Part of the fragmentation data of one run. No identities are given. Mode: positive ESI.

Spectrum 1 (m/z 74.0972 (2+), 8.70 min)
54.000 <36>
54.009 <40>
57.046 <120>
74.097 <1000>
77.717 <47>
77.729 <116>
77.741 <219>
77.753 <82>
77.763 <230>
77.768 <101>
77.778 <102>
93.483 <40>

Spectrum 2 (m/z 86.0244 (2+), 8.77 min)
56.050 <261>
57.530 <48>
58.030 <171>
61.042 <50>
69.070 <75>
71.074 <1000>
77.685 <49>
77.708 <52>
77.714 <51>
77.729 <143>
77.734 <93>
77.742 <313>
77.759 <72>
77.765 <321>
77.775 <174>
77.797 <68>
86.025 <102>
104.549 <57>

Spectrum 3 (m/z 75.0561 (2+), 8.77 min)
50.740 <167>
55.120 <186>
75.056 <202>
77.721 <326>
77.732 <561>
77.737 <241>
77.744 <910>
77.765 <1000>
77.773 <403>
77.779 <529>
77.788 <214>
77.798 <197>

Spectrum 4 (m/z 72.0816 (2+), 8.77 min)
52.808 <16>
53.039 <42>
53.990 <18>
54.003 <13>
55.055 <1000>
56.050 <85>
57.058 <366>
72.082 <760>
77.722 <16>
77.733 <46>
77.744 <85>
77.754 <16>
77.766 <94>
77.774 <31>
77.779 <33>
77.801 <20>

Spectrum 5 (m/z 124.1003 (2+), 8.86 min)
55.359 <72>
59.069 <224>
77.092 <1000>
77.719 <144>
77.729 <200>
77.738 <103>
77.744 <262>
77.766 <390>
77.778 <254>
77.785 <90>
111.053 <67>
117.324 <67>
121.401 <90>
121.422 <95>
121.440 <117>
121.458 <130>
121.469 <448>
121.487 <248>
121.512 <458>
121.526 <119>
121.536 <220>
121.703 <73>

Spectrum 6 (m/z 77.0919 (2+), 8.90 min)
57.053 <33>
59.068 <1000>
60.057 <34>
61.065 <285>
77.092 <562>

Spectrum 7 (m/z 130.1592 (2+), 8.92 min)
57.070 <320>
61.544 <185>
74.097 <418>
77.702 <168>
77.708 <256>
77.719 <348>
77.730 <575>
77.740 <636>
77.760 <190>
77.765 <1000>
77.769 <334>
77.778 <613>
84.082 <462>
86.971 <210>
121.405 <227>
121.448 <367>
121.470 <974>
121.490 <896>
121.517 <675>
121.532 <463>
121.541 <222>
130.159 <878>

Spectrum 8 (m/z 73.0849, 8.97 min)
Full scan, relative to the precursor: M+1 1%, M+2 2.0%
54.008 <20>
55.055 <86>
56.058 <1000>
57.054 <30>
57.058 <102>
58.062 <257>
66.802 <20>
73.085 <638>

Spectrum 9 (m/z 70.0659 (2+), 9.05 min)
68.050 <20>
70.066 <1000>
77.721 <6>
77.728 <6>
77.740 <11>
77.745 <7>
77.762 <12>
77.767 <6>
77.772 <7>
77.777 <11>

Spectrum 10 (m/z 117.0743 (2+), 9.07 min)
70.066 <260>
71.069 <1000>
77.719 <32>
77.724 <25>
77.731 <58>
77.736 <30>
77.742 <85>
77.747 <28>
77.754 <24>
77.763 <90>
77.772 <34>
77.777 <36>
117.075 <191>
121.441 <43>
121.451 <26>
121.463 <90>
121.487 <59>
121.495 <24>
121.503 <56>
121.515 <72>
121.523 <22>
121.532 <54>

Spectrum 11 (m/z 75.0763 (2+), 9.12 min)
73.061 <15>
75.076 <1000>
77.715 <6>
77.720 <7>
77.727 <14>
77.732 <6>
77.740 <21>
77.756 <8>
77.762 <21>
77.767 <6>
77.772 <14>
77.781 <7>

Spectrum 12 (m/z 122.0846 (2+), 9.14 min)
75.076 <1000>
77.729 <12>
77.739 <13>
77.762 <15>
77.770 <20>
77.776 <13>
122.085 <144>

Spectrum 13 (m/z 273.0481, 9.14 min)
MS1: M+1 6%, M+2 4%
54.003 <198>
77.723 <274>
77.730 <464>
77.735 <315>
77.741 <757>
77.754 <253>
77.762 <394>
77.768 <539>
77.777 <741>
121.442 <383>
121.452 <435>
121.464 <776>
121.475 <504>
121.488 <516>
121.505 <359>
121.516 <982>
121.534 <550>
214.897 <294>
273.047 <1000>

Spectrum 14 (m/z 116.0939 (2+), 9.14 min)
70.066 <1000>
77.741 <14>
77.763 <12>
121.468 <19>
121.509 <16>

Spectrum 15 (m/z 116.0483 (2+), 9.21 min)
70.066 <1000>
77.739 <11>
77.763 <14>
121.471 <11>
121.486 <14>
121.507 <11>

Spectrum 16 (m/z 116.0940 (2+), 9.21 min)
70.066 <1000>
77.741 <21>
77.763 <18>
77.775 <13>
121.443 <11>
121.461 <11>
121.472 <12>
121.491 <15>
121.515 <18>

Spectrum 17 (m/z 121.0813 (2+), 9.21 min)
53.209 <56>
54.003 <51>
74.073 <1000>
74.079 <253>
75.076 <143>
77.717 <91>
77.727 <62>
77.732 <167>
77.740 <270>
77.749 <71>
77.755 <62>
77.761 <96>
77.766 <280>
77.772 <117>
77.777 <125>
115.868 <50>
121.081 <120>

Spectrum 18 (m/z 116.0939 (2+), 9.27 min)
70.066 <1000>
77.741 <17>
77.763 <14>
77.775 <10>
121.466 <17>
121.507 <13>

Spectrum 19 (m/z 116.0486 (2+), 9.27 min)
70.066 <1000>
77.731 <13>
77.742 <21>
77.767 <14>
77.774 <11>
121.462 <11>
121.473 <13>
121.509 <20>
121.536 <12>

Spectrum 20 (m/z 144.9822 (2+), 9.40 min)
62.930 <322>
77.720 <147>
77.732 <292>
77.738 <153>
77.743 <453>
77.758 <117>
77.762 <320>
77.771 <157>
77.776 <375>
93.477 <123>
98.078 <1000>
114.073 <133>
121.438 <124>
121.448 <249>
121.469 <533>
121.490 <387>
121.506 <413>
121.517 <186>
121.523 <146>
121.533 <280>
121.967 <348>
127.076 <336>

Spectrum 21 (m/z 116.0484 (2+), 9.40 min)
70.066 <1000>
77.729 <12>
77.739 <12>
77.763 <16>
77.776 <14>
121.471 <16>
121.489 <17>
121.516 <12>

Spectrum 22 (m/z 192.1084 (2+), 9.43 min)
70.056 <27>
77.732 <44>
77.744 <52>
77.761 <27>
77.766 <56>
77.776 <48>
98.078 <459>
101.070 <184>
111.065 <33>
114.073 <38>
121.442 <35>
121.468 <75>
121.491 <53>
121.510 <80>
121.529 <27>
127.076 <213>
130.068 <307>
145.100 <1000>
156.074 <154>
174.085 <540>
192.108 <67>
214.501 <26>

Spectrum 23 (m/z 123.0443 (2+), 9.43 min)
53.039 <77>
77.039 <67>
77.718 <57>
77.729 <109>
77.735 <66>
77.741 <183>
77.762 <130>
77.768 <72>
77.772 <55>
77.777 <123>
95.050 <1000>
105.045 <194>
121.421 <52>
121.443 <112>
121.454 <63>
121.468 <203>
121.490 <139>
121.508 <162>
121.518 <71>
121.526 <56>
121.536 <123>
123.045 <282>

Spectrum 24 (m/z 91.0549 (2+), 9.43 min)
51.670 <45>
65.039 <269>
68.963 <54>
68.987 <42>
70.530 <44>
72.649 <47>
77.702 <50>
77.721 <81>
77.728 <46>
77.732 <155>
77.738 <83>
77.743 <277>
77.754 <82>
77.762 <164>
77.768 <146>
77.776 <196>
77.784 <65>
77.789 <74>
91.055 <1000>

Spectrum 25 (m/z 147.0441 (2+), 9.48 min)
65.039 <114>
77.717 <177>
77.729 <274>
77.740 <489>
77.753 <99>
77.757 <188>
77.763 <475>
77.772 <261>
77.781 <133>
77.797 <146>
91.055 <579>
119.049 <1000>
121.419 <131>
121.443 <369>
121.455 <101>
121.465 <597>
121.490 <330>
121.498 <160>
121.509 <558>
121.526 <278>
123.964 <185>
147.044 <305>

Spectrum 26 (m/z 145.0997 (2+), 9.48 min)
54.384 <55>
77.719 <112>
77.731 <202>
77.738 <83>
77.742 <342>
77.759 <59>
77.765 <344>
77.774 <159>
77.779 <99>
98.078 <1000>
121.345 <54>
121.443 <176>
121.452 <73>
121.468 <407>
121.490 <276>
121.509 <340>
121.527 <113>
121.537 <132>
121.966 <84>
127.076 <255>
134.062 <67>
145.099 <296>

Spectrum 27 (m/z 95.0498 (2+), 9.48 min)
53.039 <76>
56.628 <52>
67.055 <72>
68.050 <86>
77.039 <77>
77.720 <136>
77.727 <69>
77.732 <203>
77.738 <100>
77.743 <330>
77.754 <60>
77.763 <283>
77.772 <120>
77.777 <214>
77.786 <101>
81.688 <68>
82.351 <54>
95.050 <1000>
105.045 <256>

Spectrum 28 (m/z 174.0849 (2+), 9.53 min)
77.721 <51>
77.729 <85>
77.743 <152>
77.767 <146>
77.777 <121>
77.788 <48>
98.078 <146>
101.070 <461>
111.065 <121>
116.089 <40>
121.444 <89>
121.468 <168>
121.485 <78>
121.496 <58>
121.506 <76>
121.517 <137>
121.538 <84>
127.076 <364>
129.102 <37>
130.068 <1000>
156.074 <228>
174.085 <96>

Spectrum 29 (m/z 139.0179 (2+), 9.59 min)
77.719 <389>
77.724 <198>
77.731 <609>
77.736 <220>
77.742 <862>
77.754 <172>
77.764 <1000>
77.773 <600>
77.778 <367>
77.782 <226>
83.561 <178>
94.281 <171>
118.545 <178>
121.427 <360>
121.442 <310>
121.451 <299>
121.464 <943>
121.488 <655>
121.505 <670>
121.517 <535>
121.524 <388>
121.534 <553>

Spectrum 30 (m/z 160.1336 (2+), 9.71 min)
55.055 <148>
60.082 <199>
77.722 <79>
77.734 <125>
77.746 <187>
77.752 <58>
77.766 <229>
77.772 <79>
77.776 <110>
77.781 <76>
77.790 <63>
101.060 <287>
117.107 <57>
117.897 <57>
121.445 <113>
121.467 <205>
121.478 <103>
121.490 <196>
121.501 <166>
121.519 <163>
121.535 <151>
160.133 <1000>

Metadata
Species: Homo sapiens
Instrument: Thermo Q Exactive HF hybrid Orbitrap
Preparation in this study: Lipid extraction (Vorkas method), dried and resolubilized in isopropanol:acetonitrile:water; UPLC-MS/MS on CSH-C18 column, Q Exactive HF, polarity switching, data-dependent Top 10; LipidBlast search.
Sample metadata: treatment: DON (6-diazo-5-oxo-L-norleucine); material: cultured PDAC cells; chromatography: HILIC; WatersTM CSH-C18 (2.1 x100 mm, 1.7 μm)
Project: Targeting Pancreatic Cancer Metabolic Dependencies through Glutamine Antagonism (Lipidomics-human)
